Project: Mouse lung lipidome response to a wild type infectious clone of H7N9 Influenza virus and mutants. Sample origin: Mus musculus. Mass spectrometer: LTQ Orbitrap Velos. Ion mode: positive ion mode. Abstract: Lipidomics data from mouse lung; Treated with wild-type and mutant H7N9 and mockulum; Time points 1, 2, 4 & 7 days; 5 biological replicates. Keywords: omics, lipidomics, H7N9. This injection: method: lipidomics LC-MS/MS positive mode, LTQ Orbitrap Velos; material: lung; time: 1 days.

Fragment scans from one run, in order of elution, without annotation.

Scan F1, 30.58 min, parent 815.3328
- (116.9676,42)
- (184.0723,46)
- (195.0350,100)

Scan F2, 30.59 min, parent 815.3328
- (184.0924,12)
- (194.9737,100)
- (629.5878,14)
- (630.5964,21)
- (771.4999,4)
- (796.6317,7)
- (797.7279,7)

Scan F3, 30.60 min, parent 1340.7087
- (705.4404,8)
- (719.3549,57)
- (720.4462,100)
- (794.3146,6)
- (902.9548,10)
- (930.9863,9)
- (1000.9364,16)
- (1279.0392,7)
- (1281.0555,5)
- (1300.5505,11)
- (1307.8125,9)
- (1321.6825,6)
- (1322.5117,5)

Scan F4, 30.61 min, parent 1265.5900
- (643.3730,61)
- (644.3429,100)
- (645.3662,67)

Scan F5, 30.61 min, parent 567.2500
- (215.1421,27)
- (216.1455,27)
- (223.0505,54)
- (224.0542,42)
- (225.0565,24)
- (272.2074,28)
- (273.2106,32)
- (279.1137,25)
- (280.1170,31)
- (281.1194,23)
- (454.1238,21)
- (455.1261,46)
- (511.1891,66)
- (567.2506,100)

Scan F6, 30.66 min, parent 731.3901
- (184.0415,100)
- (481.3589,58)
- (546.5349,15)
- (621.4879,18)
- (633.6176,87)
- (671.4207,7)
- (672.5103,11)
- (674.5680,9)
- (675.5006,9)
- (686.2439,9)
- (695.6428,12)
- (699.5107,10)
- (713.5428,76)
- (714.3997,18)

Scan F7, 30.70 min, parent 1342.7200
- (705.3266,19)
- (706.2260,22)
- (719.4537,24)
- (720.4757,12)
- (721.2644,37)
- (722.2949,100)
- (723.6802,14)
- (734.4694,12)
- (1136.3348,14)
- (1137.5718,15)
- (1268.7007,11)
- (1283.6642,12)
- (1320.0786,19)
- (1324.6782,57)

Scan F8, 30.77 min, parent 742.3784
- (184.0726,36)
- (313.1165,9)
- (331.2716,5)
- (369.1812,18)
- (543.1877,39)
- (599.2490,100)
- (642.4825,4)
- (644.5270,7)
- (655.3120,82)
- (684.2307,15)
- (685.2264,7)

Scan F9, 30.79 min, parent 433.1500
- (98.9839,2)
- (147.1163,6)
- (159.0797,1)
- (161.1317,1)
- (163.0149,1)
- (189.1630,1)
- (215.1421,2)
- (223.0509,3)
- (226.9860,1)
- (244.9966,14)
- (279.1134,3)
- (321.0277,7)
- (377.0901,13)
- (433.1520,100)

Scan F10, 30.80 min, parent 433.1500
- (215.1197,6)
- (223.0853,7)
- (245.0291,10)
- (279.1149,19)
- (321.0295,26)
- (377.1212,100)

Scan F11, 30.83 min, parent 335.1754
- (205.0378,5)
- (213.0943,8)
- (215.1373,9)
- (223.0320,21)
- (243.1020,39)
- (271.1686,44)
- (277.0797,12)
- (279.0773,100)
- (281.1339,8)
- (317.1748,7)

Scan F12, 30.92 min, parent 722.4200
- (100.1117,100)
- (101.1150,31)
- (184.0722,11)
- (623.3127,7)

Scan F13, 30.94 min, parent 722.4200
- (184.1682,10)
- (537.5718,7)
- (579.5492,10)
- (607.7046,10)
- (621.3367,7)
- (622.4283,19)
- (623.4268,100)
- (659.6230,16)
- (662.1652,12)
- (662.9305,7)
- (664.1882,9)
- (677.5936,11)
- (704.5616,26)
- (705.5438,31)

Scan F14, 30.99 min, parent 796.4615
- (184.0437,26)
- (513.3484,8)
- (579.7939,7)
- (590.6698,7)
- (611.5607,10)
- (613.6510,10)
- (637.4878,11)
- (655.6254,59)
- (697.4724,44)
- (698.6053,12)
- (736.5363,12)
- (737.6243,49)
- (778.4911,100)
- (779.4111,23)

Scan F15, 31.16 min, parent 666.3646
- (223.0507,4)
- (271.2042,7)
- (279.1131,8)
- (335.1753,10)
- (433.1513,6)
- (453.1207,8)
- (509.1824,42)
- (565.2452,12)
- (621.3074,100)

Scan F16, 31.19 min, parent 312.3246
- (152.1569,6)
- (180.1213,5)
- (183.0954,10)
- (192.1647,5)
- (204.1119,4)
- (238.2584,7)
- (253.3159,13)
- (267.2374,38)
- (270.2194,12)
- (276.2639,19)
- (277.2816,6)
- (284.3175,15)
- (294.3075,100)
- (295.2214,40)

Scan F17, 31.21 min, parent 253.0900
- (123.1414,4)
- (151.1398,5)
- (153.1019,4)
- (168.9883,6)
- (175.0108,5)
- (193.0306,20)
- (195.0055,56)
- (197.0545,7)
- (207.2206,11)
- (210.9855,89)
- (217.1665,19)
- (235.1119,100)

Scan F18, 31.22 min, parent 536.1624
- (149.0441,69)
- (167.0545,16)
- (221.0832,12)
- (223.0622,8)
- (225.0413,7)
- (239.0938,6)
- (281.0497,71)
- (299.0603,100)
- (326.9645,8)
- (341.0159,9)
- (344.9746,33)
- (359.0269,13)
- (415.0344,16)
- (417.8551,11)

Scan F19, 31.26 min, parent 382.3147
- (103.0512,100)
- (151.1736,4)
- (175.0571,50)
- (322.2032,7)
- (323.3129,5)
- (337.3318,16)
- (346.3075,8)
- (364.2344,30)
- (365.2318,9)

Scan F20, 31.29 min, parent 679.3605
- (184.0555,36)
- (443.2301,15)
- (494.4980,16)
- (545.5457,13)
- (549.4954,18)
- (603.4452,21)
- (619.3762,69)
- (621.4998,16)
- (622.4170,14)
- (634.7119,17)
- (636.1005,15)
- (660.7808,50)
- (661.5801,100)
- (662.5691,70)

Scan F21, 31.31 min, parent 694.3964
- (184.0232,45)
- (509.4982,43)
- (551.5055,100)
- (613.6460,37)
- (621.4932,38)
- (631.3077,56)
- (634.5927,19)
- (636.7664,28)
- (638.4888,30)
- (649.5408,35)
- (659.5326,21)
- (675.8071,42)
- (676.5343,80)
- (677.6406,40)

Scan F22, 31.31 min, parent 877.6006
- (163.1108,12)
- (219.1731,100)
- (336.1901,69)
- (364.1850,26)
- (470.2247,7)
- (498.2939,9)
- (554.3552,12)

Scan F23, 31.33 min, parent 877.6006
- (219.0698,28)
- (336.2521,9)
- (364.1016,28)
- (396.1312,36)
- (470.1599,60)
- (526.3531,12)
- (554.3885,7)
- (558.2503,32)
- (576.2174,100)
- (614.3654,9)
- (632.2529,39)
- (660.5011,8)
- (688.4274,23)
- (772.6151,12)

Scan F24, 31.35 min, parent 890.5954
- (363.4299,16)
- (507.3643,20)
- (510.3458,22)
- (687.5974,17)
- (705.7067,100)
- (715.5212,30)
- (730.7186,16)
- (771.7081,18)
- (803.6848,46)
- (830.5409,30)
- (831.6074,16)
- (845.7473,24)
- (872.5654,75)
- (873.7308,20)

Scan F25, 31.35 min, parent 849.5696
- (163.1109,19)
- (207.1726,4)
- (219.1730,100)
- (336.1899,38)
- (346.1747,6)
- (364.1845,10)
- (498.2933,5)

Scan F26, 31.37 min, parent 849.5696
- (219.1203,30)
- (364.1917,12)
- (396.0911,48)
- (470.1923,43)
- (526.3129,10)
- (557.4501,9)
- (558.2848,100)
- (576.2322,91)
- (614.3641,51)
- (632.2357,56)
- (688.3900,28)
- (720.3772,26)
- (776.3956,69)
- (832.4204,60)

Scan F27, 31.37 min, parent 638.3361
- (184.0744,4)
- (337.0210,4)
- (394.0893,8)
- (395.0922,9)
- (471.1173,4)
- (526.1811,14)
- (527.1837,38)
- (582.2410,25)
- (583.2454,100)

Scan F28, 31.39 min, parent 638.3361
- (433.2737,4)
- (576.5542,4)
- (581.4706,5)
- (582.3493,30)
- (583.3104,100)
- (584.3912,6)
- (593.5781,6)
- (594.5408,7)
- (621.5223,12)
- (622.3765,38)

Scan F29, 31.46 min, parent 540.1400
- (283.0365,6)
- (410.1541,4)
- (435.2816,8)
- (459.5244,7)
- (477.3612,43)
- (480.2862,6)
- (482.3370,6)
- (494.5607,14)
- (495.4713,30)
- (506.4953,5)
- (507.1962,21)
- (521.4492,9)
- (522.4943,29)
- (523.1962,100)

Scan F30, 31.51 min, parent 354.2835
- (103.0348,100)
- (175.0086,74)
- (266.9282,6)
- (336.2452,9)
- (337.2061,34)

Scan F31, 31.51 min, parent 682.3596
- (319.2248,4)
- (525.1769,18)
- (581.2393,100)
- (637.3007,45)

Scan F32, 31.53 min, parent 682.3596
- (319.3839,5)
- (364.2882,16)
- (497.4612,6)
- (637.3619,100)
- (664.6674,10)

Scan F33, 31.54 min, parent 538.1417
- (104.1065,24)
- (149.0441,45)
- (281.0497,31)
- (283.0468,35)
- (299.0605,41)
- (300.0620,17)
- (301.0574,43)
- (304.9025,22)
- (322.9131,44)
- (360.8374,24)
- (417.0325,40)
- (419.8504,100)
- (478.8626,84)
- (479.8658,17)

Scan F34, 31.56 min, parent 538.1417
- (280.9888,8)
- (281.9947,5)
- (282.9972,11)
- (478.8350,5)
- (492.3808,8)
- (493.3835,7)
- (505.0544,35)
- (520.4431,11)
- (521.1006,100)

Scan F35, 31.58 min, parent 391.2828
- (71.1005,13)
- (113.0644,34)
- (148.9703,100)
- (166.9675,24)
- (261.1238,18)
- (279.0875,98)
- (373.3127,8)

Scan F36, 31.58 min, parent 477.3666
- (95.0854,59)
- (100.1118,76)
- (106.0027,55)
- (123.1166,77)
- (137.0573,56)
- (230.1706,56)
- (282.1363,48)
- (300.9331,52)
- (417.8566,100)
- (443.8224,68)
- (452.0225,48)
- (459.4354,64)

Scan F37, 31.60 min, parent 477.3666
- (197.1371,10)
- (378.4264,8)
- (382.2490,10)
- (403.3988,12)
- (414.3417,14)
- (415.4981,11)
- (416.2212,7)
- (417.3478,18)
- (419.3907,18)
- (421.3289,23)
- (441.4345,9)
- (443.1690,9)
- (459.3501,100)
- (460.2745,47)

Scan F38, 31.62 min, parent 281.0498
- (151.1124,5)
- (153.0913,4)
- (167.1340,4)
- (169.1017,10)
- (193.0988,4)
- (197.2021,5)
- (207.0387,12)
- (221.0567,16)
- (223.0858,10)
- (235.1579,15)
- (245.2407,21)
- (263.1024,100)

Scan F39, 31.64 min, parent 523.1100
- (223.0340,33)
- (224.1630,9)
- (225.0507,23)
- (281.0804,45)
- (282.1269,23)
- (283.0299,68)
- (297.0375,20)
- (299.0754,33)
- (301.1071,27)
- (463.3082,10)
- (477.5736,17)
- (487.4484,12)
- (504.5661,41)
- (505.3046,100)

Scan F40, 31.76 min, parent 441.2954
- (129.0299,44)
- (269.1923,79)
- (283.2932,78)
- (287.2106,23)
- (301.1588,46)
- (315.0510,65)
- (378.3817,17)
- (381.1794,51)
- (383.2537,22)
- (385.3189,49)
- (395.4670,25)
- (396.3636,34)
- (423.2520,100)
- (424.3336,32)

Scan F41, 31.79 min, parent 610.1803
- (149.0443,21)
- (167.0545,5)
- (221.0833,32)
- (239.0939,16)
- (266.9976,5)
- (281.0497,18)
- (285.0083,38)
- (299.0605,22)
- (344.9751,6)
- (355.0682,100)
- (400.9834,13)
- (415.0342,10)
- (418.9935,9)

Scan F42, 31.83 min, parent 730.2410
- (207.0104,7)
- (222.9537,16)
- (266.9881,5)
- (281.0071,14)
- (297.0183,15)
- (341.0253,11)
- (355.0334,42)
- (371.0655,55)
- (429.0505,100)
- (445.0596,88)
- (519.2207,9)
- (650.9421,5)
- (667.1133,35)

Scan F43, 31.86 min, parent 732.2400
- (184.0313,50)
- (223.0157,17)
- (355.0591,28)
- (357.0757,28)
- (371.1501,32)
- (372.1034,25)
- (373.1011,41)
- (429.0739,46)
- (430.1126,36)
- (431.1247,100)
- (445.1459,44)
- (446.1724,30)
- (447.1945,81)
- (669.1807,56)

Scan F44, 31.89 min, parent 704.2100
- (184.0261,29)
- (355.1473,19)
- (357.0860,24)
- (371.1267,23)
- (372.2450,15)
- (373.1401,29)
- (429.1358,25)
- (431.0913,71)
- (445.1776,28)
- (447.1567,75)
- (465.1020,15)
- (668.3972,22)
- (669.1979,100)
- (686.4745,18)

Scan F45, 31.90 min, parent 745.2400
- (184.0577,100)
- (433.4503,19)
- (561.5801,29)
- (580.2817,28)
- (621.6570,38)
- (626.5443,16)
- (647.6138,45)
- (683.6976,18)
- (685.5784,60)
- (686.6061,51)
- (688.5433,20)
- (726.7460,55)
- (727.6016,99)
- (728.4329,37)

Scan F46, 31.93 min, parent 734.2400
- (184.0239,100)
- (357.1385,14)
- (372.1415,10)
- (373.0970,29)
- (374.1528,14)
- (375.1385,10)
- (430.1907,12)
- (431.1150,40)
- (432.1689,28)
- (433.1523,40)
- (447.1425,34)
- (448.1917,25)
- (449.1364,27)
- (671.0787,45)

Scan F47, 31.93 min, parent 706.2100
- (184.0914,100)
- (283.1881,18)
- (357.0788,27)
- (373.0857,35)
- (431.0806,40)
- (432.0791,26)
- (433.2073,33)
- (445.9445,27)
- (447.1343,67)
- (448.1973,56)
- (449.2345,56)
- (670.5573,37)
- (671.2955,64)
- (688.4592,62)

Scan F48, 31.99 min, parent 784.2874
- (184.0272,100)
- (364.2552,40)
- (421.2675,85)
- (429.0804,15)
- (599.6194,89)
- (643.5874,91)
- (684.9192,16)
- (685.7751,21)
- (724.4688,70)
- (725.5559,51)
- (739.6591,16)
- (748.4393,19)
- (765.5847,54)
- (766.5082,65)

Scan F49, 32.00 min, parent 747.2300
- (184.0297,100)
- (463.3604,4)
- (465.3629,4)
- (604.6440,4)
- (649.6100,15)
- (666.4786,4)
- (686.5468,8)
- (687.5548,9)
- (728.7649,15)
- (729.7467,22)
- (730.7634,5)

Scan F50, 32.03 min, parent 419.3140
- (71.0963,10)
- (113.0585,12)
- (127.0605,75)
- (141.0375,13)
- (148.9768,7)
- (261.0345,21)
- (275.1495,100)
- (279.1420,7)
- (289.0589,19)
- (293.1164,26)
- (307.1694,4)

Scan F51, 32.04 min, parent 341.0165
- (324.9854,41)
- (341.0164,100)

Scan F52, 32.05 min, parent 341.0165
- (256.3123,4)
- (281.2613,11)
- (299.3130,7)
- (305.3415,41)
- (322.3574,13)
- (323.3237,100)
- (324.2821,12)
- (325.0291,68)
- (326.0085,16)

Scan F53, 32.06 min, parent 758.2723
- (183.9445,85)
- (280.9548,100)
- (341.0451,14)
- (355.0731,7)
- (414.9889,13)
- (429.0300,45)
- (503.1680,73)
- (573.3183,6)
- (617.5529,18)
- (660.5370,6)
- (698.5020,30)
- (699.4866,7)
- (739.7288,10)
- (740.6023,16)

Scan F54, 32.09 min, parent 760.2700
- (183.9999,100)
- (281.0443,14)
- (282.0744,8)
- (283.0430,15)
- (355.0223,12)
- (429.1095,7)
- (431.1027,6)
- (504.1809,12)
- (505.1205,24)
- (575.6584,18)
- (619.6467,7)
- (741.8365,12)
- (742.5723,15)
- (743.5184,9)

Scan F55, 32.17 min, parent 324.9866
- (123.1222,6)
- (137.0566,7)
- (167.1226,5)
- (211.1977,5)
- (213.1485,6)
- (265.1470,17)
- (267.1457,15)
- (279.1330,24)
- (281.0919,10)
- (283.1924,11)
- (289.2323,24)
- (306.2375,17)
- (307.1609,100)
- (308.1355,7)

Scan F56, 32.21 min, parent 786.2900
- (184.0240,72)
- (207.9846,22)
- (579.6191,17)
- (601.6115,100)
- (602.4786,13)
- (644.6763,27)
- (645.7323,27)
- (651.9449,12)
- (688.7817,13)
- (726.6740,14)
- (727.6432,14)
- (728.6687,14)
- (767.7386,34)
- (768.6179,84)

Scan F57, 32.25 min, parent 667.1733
- (279.1153,5)
- (280.1180,5)
- (377.0907,5)
- (433.1529,6)
- (454.1258,4)
- (509.1814,11)
- (510.1855,32)
- (566.2474,11)
- (621.3018,6)
- (622.3098,100)

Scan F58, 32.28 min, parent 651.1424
- (184.1570,26)
- (221.1133,22)
- (341.3197,57)
- (355.1263,47)
- (429.2165,62)
- (519.3340,23)
- (539.4186,21)
- (563.0821,19)
- (588.6738,24)
- (593.5089,18)
- (595.3857,100)
- (606.5153,28)
- (632.7628,48)
- (633.5507,91)

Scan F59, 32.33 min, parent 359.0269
- (215.0819,15)
- (267.9691,16)
- (269.1223,27)
- (270.0115,40)
- (270.9642,68)
- (295.3460,19)
- (299.1783,44)
- (303.2524,19)
- (313.1936,34)
- (314.0695,96)
- (315.0692,27)
- (341.2632,100)
- (342.2705,48)
- (343.0258,15)

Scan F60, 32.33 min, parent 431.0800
- (98.9837,45)
- (149.0441,35)
- (150.0430,4)
- (151.0407,14)
- (167.0544,8)
- (208.9521,10)
- (326.9827,7)
- (341.0162,13)
- (342.0168,8)
- (343.0139,58)
- (359.0266,16)
- (360.0277,15)
- (361.0243,100)
- (431.0833,8)

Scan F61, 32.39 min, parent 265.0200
- (137.1371,6)
- (149.1414,10)
- (165.1260,7)
- (167.0866,5)
- (191.1763,7)
- (205.1678,16)
- (208.2550,5)
- (209.2172,7)
- (223.1830,7)
- (229.2467,10)
- (237.2169,8)
- (247.2274,100)
- (248.0166,6)
- (255.0449,6)

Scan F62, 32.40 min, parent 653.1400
- (353.1440,15)
- (355.0635,20)
- (369.0738,16)
- (391.1012,26)
- (415.1661,30)
- (447.1564,100)
- (468.2701,28)
- (592.6082,14)
- (597.2382,73)
- (608.5161,21)
- (634.6096,34)
- (635.5016,79)
- (636.4677,36)
- (637.2680,46)

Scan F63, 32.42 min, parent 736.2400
- (184.0234,100)
- (185.0724,26)
- (373.1635,19)
- (374.1572,23)
- (375.1640,21)
- (431.1216,15)
- (432.1397,30)
- (433.1547,39)
- (434.1660,21)
- (435.1628,20)
- (448.1339,32)
- (449.1502,50)
- (450.1788,19)
- (673.2823,33)

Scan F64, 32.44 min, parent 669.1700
- (484.5457,29)
- (571.5978,46)
- (581.4803,10)
- (588.7546,15)
- (606.6318,10)
- (609.4823,23)
- (610.4852,65)
- (611.3773,9)
- (613.3074,47)
- (623.4388,32)
- (624.5395,100)
- (650.6086,21)
- (651.6836,30)
- (652.4860,10)

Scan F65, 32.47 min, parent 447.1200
- (149.0229,12)
- (149.0443,30)
- (151.0412,13)
- (167.0549,6)
- (225.0428,7)
- (227.0377,8)
- (326.9805,8)
- (342.0214,7)
- (343.0146,53)
- (359.0274,16)
- (360.0291,15)
- (361.0243,100)
- (380.9194,5)
- (431.0880,12)

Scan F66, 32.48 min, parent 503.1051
- (149.0442,100)
- (167.0544,25)
- (221.0834,18)
- (239.0939,9)
- (259.0869,4)
- (281.0501,52)
- (299.0604,80)
- (326.9645,14)
- (341.0164,10)
- (344.9749,47)
- (359.0257,18)
- (415.0341,31)
- (475.3853,4)

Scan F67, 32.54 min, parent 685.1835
- (149.0441,41)
- (221.0831,45)
- (225.0424,40)
- (239.0936,21)
- (285.0081,21)
- (299.0606,20)
- (341.0161,64)
- (342.0166,50)
- (355.0676,48)
- (356.0685,57)
- (359.0268,99)
- (360.0274,100)
- (429.0863,21)
- (430.0866,42)

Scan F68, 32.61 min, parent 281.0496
- (111.1069,5)
- (137.0575,7)
- (161.0230,6)
- (165.0455,5)
- (169.1704,5)
- (203.1383,5)
- (221.1301,29)
- (223.1203,6)
- (235.1775,17)
- (237.0209,7)
- (239.0432,8)
- (245.1114,24)
- (263.1798,100)

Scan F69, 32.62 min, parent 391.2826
- (113.0662,35)
- (148.9662,98)
- (166.9607,22)
- (260.9849,23)
- (279.1122,100)
- (373.3621,7)

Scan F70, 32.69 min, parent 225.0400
- (109.1176,6)
- (141.0664,6)
- (179.2251,11)
- (182.9910,29)
- (183.9828,6)
- (189.2010,15)
- (197.1728,7)
- (207.1461,100)
- (208.2288,7)
- (208.9872,75)
- (210.9713,6)

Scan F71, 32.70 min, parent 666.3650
- (223.0508,4)
- (271.2044,7)
- (279.1133,8)
- (335.1755,10)
- (433.1526,7)
- (453.1210,9)
- (509.1829,42)
- (565.2455,13)
- (621.3079,100)

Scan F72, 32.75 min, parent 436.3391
- (95.0853,4)
- (98.9836,16)
- (100.1117,63)
- (149.0227,15)
- (212.1052,9)
- (324.2303,100)

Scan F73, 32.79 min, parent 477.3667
- (212.9266,7)
- (265.3179,22)
- (365.2949,9)
- (387.2537,8)
- (389.2585,10)
- (403.2730,17)
- (414.2998,12)
- (417.5118,13)
- (431.5275,14)
- (432.2889,100)
- (441.4077,14)
- (445.3635,9)
- (459.4082,92)
- (460.2326,25)

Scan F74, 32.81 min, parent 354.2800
- (103.0612,100)
- (175.0765,73)
- (266.9740,13)
- (309.2775,6)
- (337.2589,35)

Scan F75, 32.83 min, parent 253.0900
- (59.0834,28)
- (141.1067,5)
- (151.0626,5)
- (169.0396,6)
- (175.0837,5)
- (179.1081,6)
- (193.0248,17)
- (195.0360,46)
- (197.0885,10)
- (207.2194,19)
- (210.9556,52)
- (217.2318,21)
- (225.2480,4)
- (235.1500,100)

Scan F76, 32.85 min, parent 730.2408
- (206.9549,5)
- (222.9787,16)
- (280.9678,14)
- (297.0024,12)
- (341.0341,8)
- (355.0355,35)
- (371.0399,47)
- (429.0368,100)
- (445.0450,84)
- (462.9791,4)
- (518.9764,11)
- (651.1840,4)
- (667.0642,36)

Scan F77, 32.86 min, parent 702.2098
- (223.0827,14)
- (281.0781,14)
- (297.0441,12)
- (314.1419,9)
- (355.1085,36)
- (371.0740,73)
- (429.0707,98)
- (445.0870,94)
- (462.9537,7)
- (517.5346,6)
- (519.2442,8)
- (667.1179,100)
- (684.5515,15)
- (685.4805,10)

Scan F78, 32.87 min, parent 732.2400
- (184.0327,78)
- (355.0811,22)
- (356.0657,24)
- (357.1529,30)
- (371.0852,51)
- (372.1031,24)
- (373.0736,42)
- (429.0693,56)
- (430.0844,39)
- (431.1089,100)
- (445.1980,36)
- (446.2840,32)
- (447.1488,67)
- (669.1569,67)

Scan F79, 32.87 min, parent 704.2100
- (340.9888,9)
- (357.1801,12)
- (371.1688,16)
- (372.1630,13)
- (373.1292,21)
- (429.2651,25)
- (431.2130,44)
- (445.5038,21)
- (446.2080,23)
- (447.1856,63)
- (628.4341,13)
- (652.9953,12)
- (669.1639,100)
- (686.5496,15)

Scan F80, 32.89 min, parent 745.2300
- (184.0442,51)
- (433.3518,24)
- (444.4680,26)
- (560.4788,24)
- (603.6071,28)
- (645.4407,23)
- (647.6036,53)
- (682.6257,27)
- (685.5093,74)
- (686.6261,36)
- (709.3287,42)
- (727.2274,100)
- (727.9507,41)
- (728.7010,35)

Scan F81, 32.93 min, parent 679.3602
- (373.1636,24)
- (493.4663,18)
- (494.5755,22)
- (549.6508,20)
- (561.5128,19)
- (575.3254,34)
- (615.2422,20)
- (616.5745,35)
- (621.5450,34)
- (623.4567,58)
- (634.7426,22)
- (660.9849,100)
- (661.6523,97)
- (662.5566,91)

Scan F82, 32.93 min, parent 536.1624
- (149.0441,60)
- (167.0544,14)
- (221.0831,11)
- (223.0624,11)
- (239.0935,6)
- (281.0498,75)
- (299.0604,100)
- (326.9641,6)
- (341.0166,10)
- (344.9746,25)
- (359.0270,17)
- (415.0346,46)
- (417.8555,9)
- (476.8679,9)

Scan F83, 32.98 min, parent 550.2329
- (221.0939,5)
- (237.2791,5)
- (355.1148,8)
- (414.9832,23)
- (429.1739,7)
- (445.0848,100)
- (487.3949,5)
- (504.4478,4)
- (505.5086,19)
- (531.7307,15)
- (532.5321,13)
- (533.2440,14)
- (533.8737,5)
- (541.4592,9)

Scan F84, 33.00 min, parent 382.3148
- (103.1059,100)
- (175.1071,69)
- (337.1886,22)
- (364.3258,41)
- (365.3819,14)

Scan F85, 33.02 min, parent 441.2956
- (128.9504,13)
- (267.2485,12)
- (269.2180,42)
- (283.2423,56)
- (287.1983,18)
- (301.0745,15)
- (315.1609,26)
- (353.2777,13)
- (381.0896,16)
- (383.2575,31)
- (385.1840,63)
- (396.2724,34)
- (423.3284,100)
- (424.3405,20)

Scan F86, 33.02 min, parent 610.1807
- (149.0441,18)
- (167.0542,4)
- (221.0831,27)
- (239.0935,12)
- (281.0498,15)
- (285.0081,33)
- (299.0601,20)
- (344.9747,5)
- (355.0680,100)
- (400.9824,12)
- (415.0345,10)
- (418.9935,7)

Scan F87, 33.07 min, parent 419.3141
- (85.0973,16)
- (113.0731,9)
- (127.0755,48)
- (141.0420,12)
- (148.9445,14)
- (261.0668,21)
- (275.0705,100)
- (289.0734,24)
- (293.1385,21)
- (307.1225,4)

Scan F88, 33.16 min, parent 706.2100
- (184.0490,100)
- (184.8377,6)
- (467.3162,5)
- (521.4308,10)
- (547.6802,5)
- (565.5645,9)
- (608.5812,8)
- (619.4225,5)
- (643.5673,5)
- (646.5126,7)
- (661.6226,10)
- (662.4582,6)
- (687.8538,15)
- (688.7899,9)

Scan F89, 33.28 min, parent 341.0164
- (253.0251,10)
- (267.2184,21)
- (281.2631,52)
- (285.2550,15)
- (295.0180,13)
- (296.1208,11)
- (297.1958,13)
- (299.2449,31)
- (305.2585,22)
- (322.2997,23)
- (323.2803,100)
- (324.3956,18)
- (325.0471,19)
- (326.0654,21)

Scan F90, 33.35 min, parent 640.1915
- (281.0118,95)
- (297.1015,55)
- (355.1697,58)
- (371.1753,64)
- (455.3884,37)
- (535.1128,28)
- (577.5854,41)
- (583.3356,100)
- (584.3909,37)
- (594.6111,32)
- (595.4298,70)
- (621.6308,28)
- (622.5126,35)
- (623.4855,26)

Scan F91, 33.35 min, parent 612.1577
- (149.0441,28)
- (221.0830,40)
- (223.0795,14)
- (239.0941,13)
- (281.0499,12)
- (283.0483,10)
- (285.0079,30)
- (287.0060,18)
- (299.0605,23)
- (355.0683,69)
- (356.0694,42)
- (357.0663,100)
- (402.9820,14)
- (417.0327,12)
